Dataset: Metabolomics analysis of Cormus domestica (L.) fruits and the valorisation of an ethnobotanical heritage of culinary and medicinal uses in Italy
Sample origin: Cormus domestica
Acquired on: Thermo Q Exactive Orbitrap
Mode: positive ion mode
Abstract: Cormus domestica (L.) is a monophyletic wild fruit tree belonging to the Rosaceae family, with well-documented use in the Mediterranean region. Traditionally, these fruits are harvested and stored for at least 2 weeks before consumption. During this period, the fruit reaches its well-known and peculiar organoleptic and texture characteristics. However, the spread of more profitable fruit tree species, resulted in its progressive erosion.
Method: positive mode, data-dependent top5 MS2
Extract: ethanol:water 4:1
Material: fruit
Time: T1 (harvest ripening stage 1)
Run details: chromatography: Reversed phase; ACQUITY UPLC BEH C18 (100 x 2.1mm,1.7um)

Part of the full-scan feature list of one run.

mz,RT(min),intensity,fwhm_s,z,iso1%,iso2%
451.3138,10.00,4.0e6,4,2,52,-
544.3212,10.00,3.6e6,3,2,51,-
473.3265,10.00,2.6e6,3,2,60,-
446.2366,10.00,1.9e6,4,-,-,-
468.2499,10.00,1.8e6,3,-,-,-
566.3346,10.00,1.5e6,3,-,-,-
928.6189,10.00,1.4e6,3,-,-,-
424.2236,10.00,1.3e6,5,-,-,-
298.2740,10.00,9.4e5,7,-,-,-
280.2634,10.00,8.7e5,4,-,-,-
249.0454,10.00,5.7e5,245,-,-,-
205.0050,10.00,5.4e5,40,-,-,-
320.2558,10.02,4.2e6,3,-,-,-
249.1825,10.02,1.8e6,3,-,-,-
141.9583,10.02,1.7e6,6,-,-,-
279.1929,10.02,1.1e6,3,-,-,-
322.2715,10.03,2.2e6,5,-,-,-
373.1621,10.03,1.1e6,4,-,-,-
455.3515,10.03,9.8e5,3,-,-,-
363.2504,10.03,6.8e5,4,-,-,-
463.3392,10.03,6.2e5,24,-,-,-
283.2242,10.04,1.9e6,5,-,-,-
331.2605,10.04,1.2e6,3,-,-,-
277.2136,10.04,1.1e6,4,-,-,-
241.0680,10.04,8.3e5,58,-,-,-
228.2319,10.06,3.7e6,3,-,-,-
319.2242,10.06,2.3e6,7,-,-,-
250.2138,10.06,2.2e6,2,-,-,-
405.2972,10.06,6.1e5,13,-,-,-
274.2140,10.07,2.1e6,11,-,-,-
252.2319,10.07,1.2e6,8,-,-,-
499.3752,10.07,6.8e5,3,-,-,-
391.3178,10.08,4.1e6,3,1,25,-
307.2241,10.08,1.9e6,8,1,19,-
141.9583,10.08,1.6e6,4,-,-,-
162.9916,10.08,1.1e6,34,-,-,-
301.2136,10.08,7.0e5,4,-,-,-
445.3278,10.08,5.9e5,4,-,-,-
353.2659,10.10,3.1e6,4,1,19,-
262.2140,10.10,2.4e6,3,-,-,-
104.1068,10.10,2.3e6,5,-,-,-
240.2319,10.10,1.8e6,3,-,-,-
311.2190,10.10,8.3e5,3,-,-,-
483.3805,10.11,4.0e6,3,1,26,-
419.3128,10.11,2.2e6,5,1,27,-
269.2086,10.11,8.8e5,4,-,-,-
291.2293,10.11,6.1e5,23,-,-,-
321.2398,10.12,5.5e6,4,1,20,-
311.2942,10.12,5.1e6,4,1,22,-
313.2735,10.12,2.3e6,3,-,-,-
141.9584,10.12,1.6e6,6,-,-,-
299.2579,10.12,1.4e6,5,-,-,-
328.3208,10.12,7.3e5,3,-,-,-
298.2139,10.12,6.2e5,7,-,-,-
293.2086,10.14,1.7e6,4,-,-,-
391.2451,10.15,2.3e6,2,-,-,-
401.3020,10.15,7.6e5,2,-,-,-
312.3622,10.16,4.9e6,3,1,22,-
140.0680,10.16,1.5e6,19,-,-,-
389.3022,10.16,1.1e6,8,1,25,-
355.1523,10.16,1.1e6,4,-,-,-
305.2097,10.16,7.0e5,6,-,-,-
253.2143,10.16,5.7e5,13,-,-,-
335.2917,10.18,1.4e6,4,-,-,-
409.3459,10.18,1.3e6,6,-,-,-
309.2408,10.18,1.2e6,8,-,-,-
327.2505,10.18,8.6e5,4,-,-,-
465.3548,10.18,6.2e5,10,-,-,-
313.2136,10.18,5.3e5,9,-,-,-
283.2630,10.19,2.5e6,4,-,-,-
331.2242,10.19,2.4e6,7,1,22,-
235.2053,10.19,9.5e5,5,-,-,-
379.2451,10.19,8.1e5,5,-,-,-
323.2554,10.21,6.3e6,3,1,21,-
477.3335,10.21,3.7e6,4,-,-,-
312.1843,10.21,3.6e6,2,-,-,-
349.2346,10.21,8.8e5,11,-,-,-
345.2382,10.21,6.7e5,4,-,-,-
407.2769,10.21,5.5e5,6,-,-,-
307.2605,10.22,1.6e6,4,-,-,-
141.9584,10.22,1.6e6,22,-,-,-
227.1250,10.22,1.5e6,121,-,-,-
421.3286,10.22,9.2e5,6,-,-,-
455.3515,10.23,4.9e6,6,1,37,-
325.2347,10.23,2.2e6,4,-,-,-
437.3410,10.23,2.1e6,5,1,35,-
369.3836,10.23,1.6e6,3,-,-,-
589.3406,10.23,1.4e6,3,1,38,-
207.1741,10.23,1.2e6,6,-,-,-
293.2463,10.23,1.2e6,6,-,-,-
189.1635,10.23,1.1e6,4,-,-,-
517.3260,10.23,7.9e5,6,-,-,-
427.3567,10.23,7.1e5,5,-,-,-
395.3129,10.23,6.3e5,3,-,-,-
507.3288,10.23,6.1e5,6,-,-,-
490.3885,10.23,5.9e5,5,-,-,-
419.2763,10.23,5.8e5,5,-,-,-
361.2709,10.23,5.6e5,7,-,-,-
407.3129,10.25,3.1e6,6,1,28,-
261.2212,10.25,2.4e6,5,1,19,-
362.2000,10.25,1.6e6,5,-,-,-
240.2318,10.25,1.6e6,5,-,-,-
323.3055,10.25,1.4e6,4,-,-,-
368.2171,10.25,7.5e5,4,-,-,-
209.1144,10.25,6.4e5,130,-,-,-
104.1068,10.26,5.8e6,3,-,-,-
316.2035,10.26,3.2e6,5,1,24,-
430.3888,10.26,2.5e6,3,-,-,-
337.2346,10.26,1.9e6,4,-,-,-
262.2140,10.26,1.5e6,4,-,-,-
355.3204,10.26,1.2e6,3,-,-,-
521.3429,10.26,1.1e6,3,-,-,-
341.3048,10.26,1.0e6,3,-,-,-
323.2943,10.26,8.5e5,5,-,-,-
371.1624,10.26,7.4e5,14,-,-,-
500.2744,10.27,4.8e6,3,-,-,-
297.2399,10.27,4.4e6,6,1,15,-
293.2086,10.27,2.3e6,3,-,-,-
309.2766,10.27,6.0e5,4,-,-,-
343.2841,10.29,9.9e5,6,-,-,-
263.1981,10.29,8.9e5,3,-,-,-
336.3103,10.29,7.3e5,5,-,-,-
403.3180,10.30,4.8e6,4,1,26,-
380.3367,10.30,1.7e6,5,-,-,-
257.1895,10.30,1.3e6,6,-,-,-
381.3362,10.30,9.7e5,4,-,-,-
363.3102,10.30,8.7e5,4,-,-,-
399.1783,10.30,7.0e5,4,-,-,-
467.3492,10.30,6.3e5,3,-,-,-
195.1225,10.30,5.8e5,10,-,-,-
151.0963,10.30,5.8e5,5,-,-,-
407.3361,10.30,5.5e5,5,-,-,-
641.3813,10.31,2.8e6,3,1,49,-
468.3892,10.31,2.6e6,5,1,23,-
512.4154,10.31,2.4e6,6,1,32,-
424.3629,10.31,2.2e6,5,1,24,-
556.4415,10.31,1.5e6,6,-,-,-
447.3442,10.31,7.4e5,6,-,-,-
380.2454,10.31,6.4e5,9,2,59,-
237.2211,10.33,5.1e6,2,-,-,-
292.2035,10.33,5.1e6,3,-,-,-
362.1665,10.33,4.6e6,2,-,-,-
344.2170,10.33,4.5e6,2,-,-,-
517.3705,10.33,4.3e6,6,1,31,-
299.3054,10.33,4.0e6,3,-,-,-
561.3965,10.33,3.2e6,6,1,32,-
364.1634,10.33,2.7e6,2,-,-,-
605.4228,10.33,2.3e6,5,1,29,-
219.2104,10.33,1.8e6,2,-,-,-
649.4490,10.33,1.4e6,5,1,26,-
93.0545,10.33,1.3e6,302,-,-,-
600.4679,10.33,1.0e6,5,1,39,-
323.2190,10.33,1.0e6,10,-,-,-
693.4753,10.33,8.1e5,5,-,-,-
644.4938,10.33,7.6e5,7,-,-,-
405.3342,10.33,6.9e5,6,-,-,-
349.3073,10.34,6.9e5,6,-,-,-
424.2717,10.34,5.4e5,3,-,-,-
347.2917,10.34,5.3e5,10,-,-,-
610.3091,10.35,3.8e6,3,-,-,-
291.6301,10.35,3.2e6,3,-,-,-
271.6579,10.35,3.0e6,3,-,-,-
402.2585,10.35,6.5e5,8,-,-,-
437.3239,10.35,5.2e5,6,-,-,-
258.6233,10.37,3.9e6,3,-,-,-
313.1772,10.37,2.6e6,2,-,-,-
329.2448,10.37,2.0e6,3,-,-,-
277.2137,10.37,1.7e6,5,-,-,-
347.2555,10.37,1.2e6,3,-,-,-
179.0703,10.37,1.0e6,3,-,-,-
291.1952,10.37,7.0e5,6,-,-,-
345.2397,10.37,6.3e5,4,-,-,-
161.0595,10.37,6.3e5,3,-,-,-
375.2502,10.38,3.1e6,4,-,-,-
325.2347,10.38,2.3e6,3,-,-,-
443.2046,10.38,6.4e5,3,-,-,-
477.3545,10.38,5.8e5,12,-,-,-
253.2135,10.39,4.7e6,3,-,-,-
171.1377,10.39,2.3e6,3,-,-,-
279.2317,10.39,2.1e6,4,-,-,-
493.3285,10.41,6.9e6,3,1,31,-
374.3025,10.41,2.2e6,3,-,-,-
539.3187,10.41,1.9e6,3,-,-,-
295.2630,10.41,1.2e6,9,-,-,-
376.3183,10.41,1.2e6,3,-,-,-
433.3285,10.41,8.8e5,4,-,-,-
275.2579,10.42,2.6e6,3,-,-,-
377.3024,10.42,1.4e6,3,-,-,-
439.2662,10.42,1.2e6,2,-,-,-
460.3263,10.42,1.1e6,5,-,-,-
629.4021,10.42,7.9e5,2,-,-,-
527.2524,10.42,5.8e5,3,-,-,-
473.3445,10.43,5.1e6,3,1,22,-
517.3704,10.43,2.9e6,3,-,-,-
424.3628,10.43,1.1e6,3,-,-,-
380.3369,10.43,1.0e6,3,-,-,-
241.1270,10.43,5.7e5,3,-,-,-
149.0058,10.43,5.4e5,42,-,-,-
641.3811,10.45,3.8e6,4,1,41,-
361.2345,10.45,2.3e6,4,1,18,-
